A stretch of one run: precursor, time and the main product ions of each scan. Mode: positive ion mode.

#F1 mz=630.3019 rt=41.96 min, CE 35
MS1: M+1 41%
448.336	2%;
451.431	6%;
468.430	3%;
546.374	16%;
558.277	7%;
576.374	41%;
594.216	11%;
612.338	100%;
618.563	2%;
619.536	3%

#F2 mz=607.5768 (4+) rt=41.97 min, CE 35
471.659	14%;
474.398	5%;
499.709	24%;
500.411	9%;
508.852	7%;
652.282	21%;
679.372	6%;
685.480	11%;
706.666	100%;
716.207	11%;
722.272	9%;
727.920	8%;
755.962	9%;
806.708	19%;
807.521	6%;
899.319	6%;
968.909	7%;
1940.797	11%

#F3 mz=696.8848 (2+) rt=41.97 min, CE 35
437.075	10%;
550.409	13%;
567.416	9%;
568.608	37%;
573.560	12%;
630.701	14%;
639.584	23%;
642.156	6%;
678.367	6%;
688.096	100%;
769.295	10%;
769.944	10%;
826.542	41%;
827.608	7%;
939.624	11%;
959.270	5%;
1135.767	22%;
1260.786	17%

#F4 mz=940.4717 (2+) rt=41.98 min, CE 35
778.559	11%;
817.523	24%;
832.517	100%;
850.516	10%;
879.630	7%;
901.110	11%;
913.578	9%;
916.459	10%;
922.428	8%;
926.476	7%;
973.756	7%;
1030.509	9%;
1039.125	8%;
1074.970	7%;
1081.935	39%;
1101.177	9%;
1153.044	7%;
1278.319	7%

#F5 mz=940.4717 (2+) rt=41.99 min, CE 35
778.718	16%;
817.523	18%;
818.168	7%;
823.384	6%;
832.580	100%;
837.996	4%;
841.376	4%;
850.383	4%;
851.025	7%;
901.092	5%;
913.563	9%;
922.575	19%;
926.292	3%;
927.439	8%;
928.876	3%;
1093.475	3%;
1275.259	3%;
1856.694	3%

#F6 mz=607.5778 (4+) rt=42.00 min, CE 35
471.609	16%;
474.116	6%;
499.897	25%;
508.921	6%;
646.220	9%;
652.342	22%;
672.543	5%;
685.380	6%;
706.684	100%;
707.560	6%;
716.127	9%;
721.960	19%;
728.040	9%;
756.167	6%;
806.644	18%;
899.479	5%;
968.951	5%;
977.982	4%

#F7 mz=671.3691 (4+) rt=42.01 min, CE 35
503.308	87%;
504.451	16%;
607.490	15%;
616.342	45%;
617.445	16%;
657.148	18%;
807.114	18%;
843.622	22%;
863.707	21%;
899.263	20%;
984.552	81%;
985.284	100%;
1034.037	68%;
1034.830	82%;
1326.613	15%;
1934.947	21%;
1972.615	16%;
1993.600	43%

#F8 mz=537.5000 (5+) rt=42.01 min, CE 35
443.908	100%;
474.518	30%;
479.456	85%;
490.901	59%;
500.490	40%;
503.349	70%;
528.506	36%;
562.140	35%;
570.042	32%;
594.556	44%;
599.890	32%;
600.592	94%;
632.158	32%;
638.158	30%;
771.489	56%;
807.254	52%;
863.453	44%;
864.056	33%

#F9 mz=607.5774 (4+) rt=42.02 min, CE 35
471.572	17%;
474.274	7%;
499.900	29%;
508.874	6%;
646.376	7%;
652.397	21%;
672.891	4%;
679.289	4%;
685.339	10%;
706.737	100%;
707.662	8%;
716.305	5%;
722.167	14%;
727.993	8%;
756.257	8%;
806.743	18%;
899.277	5%;
917.388	5%

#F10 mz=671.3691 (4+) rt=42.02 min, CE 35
443.687	10%;
503.328	55%;
607.268	13%;
616.421	43%;
727.733	17%;
843.388	15%;
863.720	24%;
886.621	9%;
899.108	17%;
984.782	100%;
985.637	10%;
1034.051	54%;
1034.696	79%;
1090.642	10%;
1326.798	24%;
1327.687	12%;
1914.766	24%;
1939.044	10%

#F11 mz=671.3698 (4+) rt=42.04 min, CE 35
503.347	58%;
504.427	15%;
607.462	10%;
616.447	34%;
617.472	9%;
727.721	9%;
807.231	9%;
863.870	17%;
899.314	21%;
927.705	12%;
956.420	10%;
984.833	100%;
985.648	20%;
1034.419	99%;
1035.327	13%;
1090.850	11%;
1326.724	14%;
1327.644	10%

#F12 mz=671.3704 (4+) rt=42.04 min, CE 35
503.300	71%;
504.352	21%;
616.335	46%;
617.381	13%;
656.767	17%;
690.130	10%;
807.033	9%;
843.541	15%;
863.726	14%;
899.318	14%;
984.616	62%;
985.268	75%;
986.151	12%;
1034.353	100%;
1035.247	34%;
1326.726	17%;
1327.778	10%;
1984.550	20%

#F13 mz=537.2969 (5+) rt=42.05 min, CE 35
386.315	27%;
442.910	34%;
443.949	85%;
479.336	62%;
490.966	61%;
500.387	36%;
503.334	53%;
562.030	28%;
593.756	24%;
594.853	72%;
599.891	44%;
600.646	100%;
638.151	30%;
684.031	28%;
771.459	55%;
806.996	27%;
864.165	35%;
1954.733	23%

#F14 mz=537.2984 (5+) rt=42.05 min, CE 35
442.948	26%;
443.811	53%;
479.439	51%;
490.851	33%;
500.364	25%;
503.357	45%;
528.590	24%;
562.347	43%;
570.276	26%;
594.495	45%;
600.656	100%;
632.291	23%;
638.223	29%;
771.380	40%;
798.332	25%;
807.267	36%;
863.677	57%;
1956.265	49%

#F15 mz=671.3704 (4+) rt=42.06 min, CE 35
503.376	54%;
504.355	8%;
607.342	7%;
616.400	30%;
656.928	7%;
689.786	12%;
727.365	8%;
798.303	10%;
807.381	8%;
843.448	13%;
863.673	19%;
899.177	16%;
927.725	8%;
984.775	89%;
1034.315	100%;
1326.767	15%;
1981.477	8%;
1993.935	15%

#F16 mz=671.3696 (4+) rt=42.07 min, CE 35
503.306	58%;
504.488	11%;
598.399	11%;
616.398	34%;
617.366	9%;
690.047	13%;
843.282	12%;
854.663	11%;
863.827	23%;
899.261	22%;
985.014	100%;
1034.429	95%;
1035.332	9%;
1090.839	11%;
1326.716	17%;
1327.789	11%;
1906.665	16%;
1975.292	9%

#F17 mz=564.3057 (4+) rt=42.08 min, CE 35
228.102	11%;
327.123	10%;
426.471	19%;
495.903	10%;
529.503	8%;
594.086	9%;
637.738	43%;
643.753	100%;
658.251	27%;
669.360	8%;
670.704	51%;
676.751	99%;
693.727	52%;
743.157	24%;
770.436	7%;
793.494	8%;
794.151	7%;
1992.926	15%

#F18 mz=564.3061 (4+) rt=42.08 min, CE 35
228.130	5%;
327.175	10%;
426.332	10%;
529.653	8%;
594.001	8%;
637.556	27%;
638.334	8%;
643.663	100%;
658.123	17%;
669.406	7%;
670.672	36%;
676.643	83%;
693.750	51%;
743.067	17%;
793.479	7%;
794.145	10%;
1912.839	6%;
1922.868	7%

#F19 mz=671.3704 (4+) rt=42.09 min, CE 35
503.359	54%;
504.336	18%;
616.284	30%;
617.419	9%;
642.642	9%;
807.290	9%;
843.232	24%;
863.654	12%;
886.427	18%;
899.297	13%;
984.858	100%;
985.727	21%;
1034.347	88%;
1035.285	35%;
1213.566	10%;
1326.647	12%;
1327.669	18%;
1957.495	41%

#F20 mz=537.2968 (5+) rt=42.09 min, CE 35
442.933	33%;
443.996	63%;
479.318	45%;
490.828	33%;
500.525	27%;
503.435	57%;
562.184	34%;
594.582	26%;
600.216	64%;
600.849	40%;
616.637	33%;
632.296	33%;
638.221	28%;
863.563	36%;
1926.669	48%;
1944.623	35%;
1971.350	61%;
1998.816	100%

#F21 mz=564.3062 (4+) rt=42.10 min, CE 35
228.121	8%;
327.126	8%;
426.316	17%;
529.590	10%;
538.434	6%;
594.288	6%;
637.510	28%;
638.221	15%;
643.783	94%;
658.090	12%;
670.663	41%;
676.762	100%;
693.655	42%;
694.541	8%;
742.783	9%;
743.384	11%;
752.468	5%;
793.487	10%

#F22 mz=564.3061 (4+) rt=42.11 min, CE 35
228.034	6%;
327.173	11%;
426.352	17%;
495.966	6%;
529.542	14%;
538.350	6%;
593.938	6%;
637.718	28%;
643.664	100%;
658.170	21%;
670.665	41%;
676.626	87%;
693.536	45%;
694.143	26%;
743.059	16%;
743.723	9%;
770.506	8%;
793.835	13%

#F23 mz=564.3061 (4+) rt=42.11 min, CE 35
327.146	11%;
426.385	14%;
529.643	11%;
594.305	8%;
637.526	22%;
638.184	17%;
643.752	100%;
658.090	17%;
669.331	8%;
670.555	25%;
671.225	12%;
676.376	33%;
677.006	62%;
693.678	48%;
743.197	19%;
793.740	15%;
1946.702	11%;
1968.567	17%

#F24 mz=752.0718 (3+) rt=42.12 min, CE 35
228.032	3%;
327.225	6%;
643.963	3%;
676.684	7%;
709.832	3%;
712.275	2%;
740.811	3%;
811.674	3%;
916.049	3%;
955.947	3%;
964.588	94%;
965.217	100%;
1014.383	64%;
1914.508	12%;
1959.727	2%

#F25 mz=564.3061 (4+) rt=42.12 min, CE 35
327.119	14%;
426.372	19%;
529.644	16%;
555.813	13%;
637.736	45%;
643.362	39%;
643.994	100%;
658.108	27%;
670.585	37%;
671.292	22%;
676.464	61%;
677.089	71%;
693.682	62%;
694.565	22%;
743.173	26%;
793.822	19%;
1960.636	17%;
1986.188	23%

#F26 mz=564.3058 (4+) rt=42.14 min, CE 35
228.099	10%;
327.135	11%;
426.380	12%;
555.615	8%;
637.720	37%;
643.785	100%;
658.130	20%;
670.746	43%;
676.341	18%;
676.963	82%;
693.680	57%;
742.876	12%;
743.666	13%;
793.763	13%;
1947.013	8%;
1962.458	8%;
1969.802	10%;
1992.842	9%

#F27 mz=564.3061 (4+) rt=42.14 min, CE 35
228.082	8%;
327.086	10%;
426.364	16%;
529.522	11%;
555.649	9%;
594.201	7%;
637.579	31%;
643.737	100%;
658.170	21%;
670.655	48%;
676.656	90%;
693.450	34%;
694.118	24%;
743.243	22%;
752.401	7%;
793.711	17%;
1966.431	27%;
1980.564	7%

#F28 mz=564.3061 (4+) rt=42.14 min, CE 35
228.123	8%;
327.111	8%;
426.385	10%;
529.678	9%;
555.927	7%;
593.993	6%;
637.506	19%;
638.356	11%;
643.786	100%;
657.904	8%;
658.652	8%;
669.375	6%;
670.626	32%;
671.364	9%;
676.836	70%;
693.711	44%;
743.225	19%;
793.761	12%

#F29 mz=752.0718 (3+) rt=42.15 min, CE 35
327.181	4%;
676.551	6%;
915.992	2%;
964.805	100%;
965.691	3%;
1014.373	34%;
1938.650	4%;
1965.340	3%;
1990.197	3%

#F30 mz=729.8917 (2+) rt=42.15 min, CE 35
292.077	12%;
410.308	10%;
421.191	31%;
476.465	16%;
584.340	8%;
617.320	12%;
672.498	23%;
711.419	14%;
712.427	22%;
713.320	9%;
787.467	11%;
842.592	34%;
983.586	13%;
1038.646	100%;
1039.808	28%;
1139.752	14%;
1167.746	42%;
1168.785	11%

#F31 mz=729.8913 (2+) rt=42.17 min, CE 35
292.084	14%;
410.290	10%;
421.199	25%;
476.371	11%;
584.355	12%;
617.366	11%;
672.497	28%;
711.482	14%;
712.542	32%;
713.357	9%;
787.474	14%;
842.613	32%;
983.497	11%;
1038.667	100%;
1039.690	35%;
1139.624	14%;
1167.738	43%;
1168.726	11%

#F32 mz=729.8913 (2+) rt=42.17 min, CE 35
292.121	14%;
410.449	10%;
421.105	22%;
476.389	19%;
584.425	9%;
617.346	12%;
672.516	27%;
712.509	37%;
713.398	18%;
787.541	13%;
842.577	31%;
843.519	12%;
983.523	20%;
1038.729	100%;
1039.842	48%;
1139.745	17%;
1167.737	38%;
1168.657	17%

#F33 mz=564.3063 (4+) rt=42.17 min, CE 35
228.144	8%;
327.199	12%;
426.456	16%;
529.499	11%;
555.670	7%;
594.113	9%;
637.791	39%;
643.737	100%;
657.990	12%;
658.670	8%;
670.766	44%;
676.273	9%;
676.883	94%;
693.727	52%;
694.602	11%;
743.009	14%;
743.651	8%;
793.703	11%

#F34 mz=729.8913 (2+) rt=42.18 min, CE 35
292.073	18%;
421.168	37%;
476.307	19%;
584.462	14%;
672.540	33%;
711.562	15%;
712.494	30%;
713.277	24%;
721.268	20%;
787.523	16%;
842.571	31%;
843.553	21%;
1038.659	100%;
1039.689	57%;
1040.651	20%;
1139.638	19%;
1167.735	39%;
1168.711	19%

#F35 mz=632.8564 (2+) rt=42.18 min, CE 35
417.311	16%;
421.140	14%;
470.331	31%;
478.194	31%;
552.298	16%;
566.582	14%;
573.406	38%;
575.487	15%;
614.442	15%;
674.319	20%;
769.524	52%;
826.544	70%;
827.534	11%;
830.493	38%;
887.690	10%;
939.664	12%;
1131.699	100%;
1132.698	27%

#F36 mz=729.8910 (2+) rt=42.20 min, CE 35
292.148	17%;
410.307	10%;
421.214	31%;
476.394	16%;
584.414	12%;
617.259	17%;
672.510	24%;
711.388	15%;
712.551	32%;
713.486	8%;
787.422	15%;
842.582	38%;
1038.682	100%;
1039.779	39%;
1139.642	19%;
1167.743	33%;
1168.800	13%;
1196.668	10%

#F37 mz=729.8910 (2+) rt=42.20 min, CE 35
292.138	20%;
421.150	27%;
476.347	18%;
584.556	12%;
617.354	12%;
672.502	27%;
712.679	38%;
787.418	18%;
842.629	24%;
843.662	13%;
983.635	17%;
1038.679	100%;
1039.716	48%;
1040.701	9%;
1139.644	16%;
1140.677	13%;
1167.787	35%;
1168.705	20%

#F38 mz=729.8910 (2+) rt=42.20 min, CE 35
292.098	15%;
421.209	31%;
476.350	16%;
584.594	17%;
617.342	17%;
672.458	30%;
712.616	31%;
713.487	15%;
787.465	15%;
842.567	36%;
843.569	15%;
983.539	14%;
1038.674	100%;
1039.706	62%;
1040.689	19%;
1139.698	23%;
1167.702	36%;
1168.726	25%

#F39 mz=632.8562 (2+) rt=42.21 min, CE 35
417.200	11%;
421.175	12%;
470.366	24%;
478.289	21%;
552.311	9%;
566.375	12%;
573.427	33%;
575.443	14%;
614.397	8%;
674.270	20%;
769.529	43%;
826.569	64%;
827.522	8%;
830.557	33%;
887.573	13%;
939.570	10%;
1131.680	100%;
1132.787	33%

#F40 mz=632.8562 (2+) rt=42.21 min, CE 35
393.105	14%;
417.091	18%;
421.127	15%;
470.442	41%;
478.212	38%;
566.331	18%;
573.365	55%;
575.604	23%;
674.273	28%;
769.505	52%;
770.495	20%;
826.512	74%;
827.545	39%;
830.552	54%;
831.652	15%;
887.583	16%;
1131.622	100%;
1132.691	69%

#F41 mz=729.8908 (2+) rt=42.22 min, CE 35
292.057	17%;
410.386	10%;
421.211	31%;
476.307	20%;
617.299	13%;
672.574	28%;
712.427	24%;
713.247	14%;
721.202	12%;
787.385	19%;
842.593	33%;
843.595	12%;
983.537	15%;
1038.679	100%;
1039.701	50%;
1139.613	17%;
1167.732	36%;
1168.744	23%

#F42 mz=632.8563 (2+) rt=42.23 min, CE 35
393.163	13%;
421.179	12%;
470.397	31%;
478.213	24%;
519.930	10%;
552.298	10%;
566.356	15%;
573.425	34%;
575.482	18%;
614.684	11%;
674.315	23%;
769.526	49%;
826.552	71%;
830.559	29%;
887.559	12%;
939.633	16%;
1131.719	100%;
1132.848	32%

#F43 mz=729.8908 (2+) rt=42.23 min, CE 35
292.103	13%;
421.153	27%;
476.408	19%;
584.240	11%;
617.343	18%;
672.477	29%;
712.590	25%;
713.468	15%;
721.223	18%;
787.390	14%;
842.612	33%;
843.605	16%;
1038.685	100%;
1039.675	48%;
1040.701	18%;
1139.689	17%;
1167.752	37%;
1168.705	21%

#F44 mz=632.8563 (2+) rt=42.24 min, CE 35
421.206	16%;
470.498	26%;
478.189	29%;
552.353	12%;
566.439	23%;
573.512	39%;
575.397	23%;
674.297	22%;
769.536	49%;
770.643	18%;
826.512	59%;
827.505	34%;
830.574	31%;
831.595	17%;
887.569	12%;
1131.731	100%;
1132.684	56%;
1133.693	13%

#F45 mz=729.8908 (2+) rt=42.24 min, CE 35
292.187	17%;
421.189	27%;
422.197	15%;
584.992	18%;
672.564	15%;
673.516	19%;
712.677	24%;
713.518	26%;
721.475	16%;
842.550	14%;
843.642	24%;
1038.651	41%;
1039.650	100%;
1040.767	32%;
1140.659	22%;
1167.748	13%;
1168.732	37%;
1169.696	15%

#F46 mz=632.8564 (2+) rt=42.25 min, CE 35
417.299	15%;
421.120	22%;
470.384	18%;
478.238	42%;
552.440	16%;
566.434	23%;
573.402	41%;
575.519	25%;
674.271	20%;
769.540	44%;
770.630	20%;
826.564	69%;
827.633	28%;
830.548	37%;
887.610	14%;
939.612	17%;
1131.702	100%;
1132.686	52%

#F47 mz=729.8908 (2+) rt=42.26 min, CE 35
292.105	18%;
421.192	25%;
422.203	16%;
476.389	17%;
585.086	14%;
672.528	18%;
673.476	17%;
712.771	22%;
713.494	18%;
721.573	25%;
842.580	16%;
843.664	28%;
984.575	16%;
1038.657	31%;
1039.733	100%;
1040.749	28%;
1140.688	18%;
1168.755	32%

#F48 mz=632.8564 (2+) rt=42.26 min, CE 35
393.115	15%;
417.260	20%;
421.166	23%;
470.589	39%;
478.223	43%;
573.453	48%;
574.521	19%;
576.016	17%;
674.235	25%;
769.494	56%;
770.576	33%;
826.596	70%;
827.573	54%;
830.571	43%;
831.644	20%;
1131.668	100%;
1132.678	81%;
1133.743	29%

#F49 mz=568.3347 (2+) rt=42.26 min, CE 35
197.029	14%;
470.483	13%;
496.947	22%;
510.989	88%;
550.639	16%;
648.343	16%;
681.433	36%;
682.270	13%;
719.702	18%;
769.509	69%;
770.563	32%;
824.672	22%;
826.569	100%;
827.678	44%;
939.595	99%;
940.740	64%;
1020.672	31%;
1021.636	16%

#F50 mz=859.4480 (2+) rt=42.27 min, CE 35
697.405	6%;
735.251	7%;
757.078	6%;
784.515	7%;
786.103	9%;
817.415	23%;
818.122	11%;
832.522	100%;
841.534	10%;
848.550	9%;
919.636	10%;
927.413	18%;
963.736	7%;
969.108	10%;
971.898	14%;
1012.015	7%;
1162.922	6%;
1197.200	7%

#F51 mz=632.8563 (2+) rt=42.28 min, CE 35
421.128	13%;
470.674	31%;
478.219	26%;
552.789	15%;
566.752	22%;
573.416	35%;
574.473	19%;
575.661	29%;
674.302	13%;
769.478	39%;
770.514	35%;
826.558	44%;
827.539	58%;
830.492	23%;
831.613	20%;
1131.648	42%;
1132.681	100%;
1133.696	27%

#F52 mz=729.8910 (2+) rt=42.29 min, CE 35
292.159	14%;
421.207	26%;
422.187	13%;
476.396	16%;
584.952	17%;
672.479	17%;
673.562	15%;
713.174	31%;
721.670	20%;
842.602	14%;
843.604	23%;
984.491	13%;
1038.668	33%;
1039.689	100%;
1040.705	33%;
1140.641	20%;
1167.859	13%;
1168.760	36%

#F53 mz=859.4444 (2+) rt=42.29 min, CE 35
778.506	2%;
817.717	24%;
823.642	5%;
832.628	100%;
833.841	3%;
841.523	5%;
1135.834	2%

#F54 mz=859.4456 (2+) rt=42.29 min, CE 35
734.319	20%;
760.424	22%;
795.427	30%;
811.471	64%;
812.635	40%;
815.874	27%;
832.464	100%;
841.018	70%;
842.688	21%;
978.658	38%;
992.461	34%;
1011.074	26%;
1012.096	23%;
1055.287	22%;
1172.548	34%;
1230.062	26%;
1262.374	27%;
1481.788	21%

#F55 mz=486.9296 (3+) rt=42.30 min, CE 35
204.216	35%;
317.510	13%;
336.765	45%;
340.377	37%;
355.365	15%;
365.431	22%;
368.953	14%;
383.260	26%;
390.612	13%;
421.806	33%;
428.458	13%;
468.215	100%;
469.393	48%;
478.438	19%;
527.030	26%;
672.523	22%;
678.393	14%;
1192.780	14%

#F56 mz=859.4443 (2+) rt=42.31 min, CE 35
774.906	3%;
778.481	4%;
817.558	19%;
823.498	8%;
826.452	2%;
832.479	100%;
841.144	9%;
844.190	3%;
967.727	3%;
1264.761	2%

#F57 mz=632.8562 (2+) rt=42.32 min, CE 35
417.239	22%;
421.094	19%;
470.321	28%;
471.099	17%;
478.238	37%;
566.591	25%;
573.399	44%;
575.612	27%;
674.263	25%;
769.560	53%;
770.556	28%;
826.589	70%;
827.526	40%;
830.578	39%;
831.612	22%;
1131.639	100%;
1132.710	82%;
1133.723	24%

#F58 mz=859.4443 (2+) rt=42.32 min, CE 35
775.076	3%;
778.599	5%;
817.715	27%;
823.601	8%;
832.637	100%;
833.952	2%;
841.620	9%

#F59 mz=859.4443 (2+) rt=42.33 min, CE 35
775.269	3%;
779.010	3%;
793.212	2%;
817.874	27%;
823.765	7%;
832.838	100%;
841.711	7%

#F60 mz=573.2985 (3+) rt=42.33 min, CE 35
385.244	42%;
413.817	33%;
417.349	13%;
466.272	16%;
470.411	36%;
475.288	21%;
561.492	32%;
642.346	22%;
651.509	27%;
725.369	13%;
759.984	13%;
769.554	36%;
775.078	37%;
779.287	19%;
792.971	100%;
801.935	54%;
892.326	14%;
949.469	14%

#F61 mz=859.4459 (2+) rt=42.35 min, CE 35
548.857	3%;
765.859	3%;
778.497	4%;
783.898	3%;
787.835	5%;
792.462	3%;
814.319	3%;
817.589	18%;
832.488	100%;
841.700	4%;
844.930	4%;
950.068	2%;
963.188	2%;
967.605	3%;
985.302	2%;
1047.604	3%;
1048.801	2%;
1101.198	3%

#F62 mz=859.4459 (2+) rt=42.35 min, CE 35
775.015	2%;
775.699	2%;
778.725	8%;
793.379	5%;
817.780	35%;
818.685	3%;
823.384	5%;
824.149	8%;
832.445	57%;
833.082	100%;
841.723	13%

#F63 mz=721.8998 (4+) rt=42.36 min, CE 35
527.389	2%;
544.392	8%;
667.483	3%;
695.738	9%;
708.141	3%;
709.299	3%;
710.855	4%;
713.336	4%;
743.686	13%;
781.325	100%;
851.704	26%;
880.051	3%;
889.349	66%;
918.072	3%;
1947.910	3%;
1978.230	4%;
1984.109	11%;
1998.570	4%

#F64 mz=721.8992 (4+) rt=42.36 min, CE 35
527.255	3%;
544.273	8%;
667.408	7%;
691.779	2%;
695.649	6%;
713.183	6%;
713.827	3%;
743.830	13%;
780.884	3%;
781.524	100%;
851.503	9%;
852.166	20%;
880.276	6%;
889.518	77%;
992.320	2%;
1171.581	2%;
1907.777	2%;
1996.308	3%

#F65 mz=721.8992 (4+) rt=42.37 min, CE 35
683.510	8%;
688.488	8%;
691.951	7%;
707.487	15%;
709.336	8%;
713.367	9%;
743.531	17%;
781.213	100%;
804.618	8%;
851.570	26%;
879.946	14%;
880.630	9%;
889.244	77%;
917.888	9%;
991.664	17%;
1891.451	10%;
1944.737	27%;
1975.709	9%

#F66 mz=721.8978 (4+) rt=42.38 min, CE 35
544.421	8%;
667.205	5%;
677.072	2%;
695.510	8%;
704.066	3%;
708.893	5%;
713.397	4%;
743.657	11%;
781.300	100%;
851.690	32%;
880.240	2%;
889.374	67%;
918.022	3%;
1996.800	3%

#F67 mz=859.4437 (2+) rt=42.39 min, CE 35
775.215	4%;
778.723	7%;
793.359	2%;
817.509	18%;
818.163	20%;
823.382	4%;
824.002	7%;
832.489	80%;
833.105	100%;
834.775	2%;
841.358	4%;
842.163	8%;
1135.752	3%

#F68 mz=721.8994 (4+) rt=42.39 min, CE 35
544.325	7%;
667.349	4%;
696.013	7%;
713.467	7%;
743.737	8%;
781.478	100%;
851.478	8%;
852.090	11%;
879.993	3%;
883.617	2%;
889.495	56%

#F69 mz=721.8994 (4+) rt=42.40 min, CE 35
526.348	5%;
544.289	6%;
661.554	5%;
667.283	9%;
709.090	5%;
713.336	8%;
743.569	8%;
781.255	100%;
851.586	33%;
880.658	7%;
889.367	77%;
917.841	4%;
991.885	7%;
1922.165	7%;
1964.881	15%;
1969.501	11%;
1973.297	9%;
1990.129	18%

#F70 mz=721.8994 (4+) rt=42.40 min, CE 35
527.286	3%;
544.346	9%;
667.529	6%;
695.869	7%;
713.529	5%;
743.776	12%;
781.405	100%;
851.880	23%;
880.433	3%;
889.055	3%;
889.702	64%

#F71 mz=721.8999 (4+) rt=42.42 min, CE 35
526.370	2%;
544.331	6%;
667.573	5%;
695.765	4%;
696.434	4%;
708.739	2%;
713.383	5%;
743.724	13%;
781.394	100%;
851.778	24%;
880.148	3%;
889.460	72%;
1171.523	3%;
1920.165	12%;
1955.646	3%;
1969.806	4%;
1985.270	3%;
1996.105	7%

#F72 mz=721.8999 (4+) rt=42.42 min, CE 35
544.362	5%;
695.654	4%;
704.753	4%;
713.331	5%;
743.559	6%;
781.399	100%;
851.819	16%;
880.031	5%;
889.458	75%;
1835.388	5%;
1931.710	4%;
1933.333	6%;
1951.012	9%;
1961.666	4%;
1963.880	30%;
1980.712	5%;
1989.765	52%;
1997.979	71%

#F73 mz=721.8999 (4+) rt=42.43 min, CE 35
544.372	7%;
667.218	6%;
684.152	8%;
695.962	5%;
707.654	5%;
709.164	9%;
713.381	10%;
743.553	15%;
781.196	100%;
851.618	26%;
880.023	8%;
889.392	94%;
917.943	8%;
992.697	6%;
1942.896	5%;
1964.333	5%;
1992.187	11%;
1997.652	9%

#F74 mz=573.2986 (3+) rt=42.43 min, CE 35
385.386	28%;
413.820	32%;
466.139	16%;
470.268	24%;
475.144	16%;
506.897	14%;
554.750	14%;
555.533	14%;
561.288	28%;
563.655	100%;
564.459	19%;
651.425	19%;
769.561	40%;
775.026	54%;
779.334	14%;
792.971	47%;
801.927	63%;
826.633	15%

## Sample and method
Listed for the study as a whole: food metagenome, blank sample
Instrument: LTQ-FT (Thermo Fisher Scientific)
Sample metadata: organism: food metagenome; food: Bread
Data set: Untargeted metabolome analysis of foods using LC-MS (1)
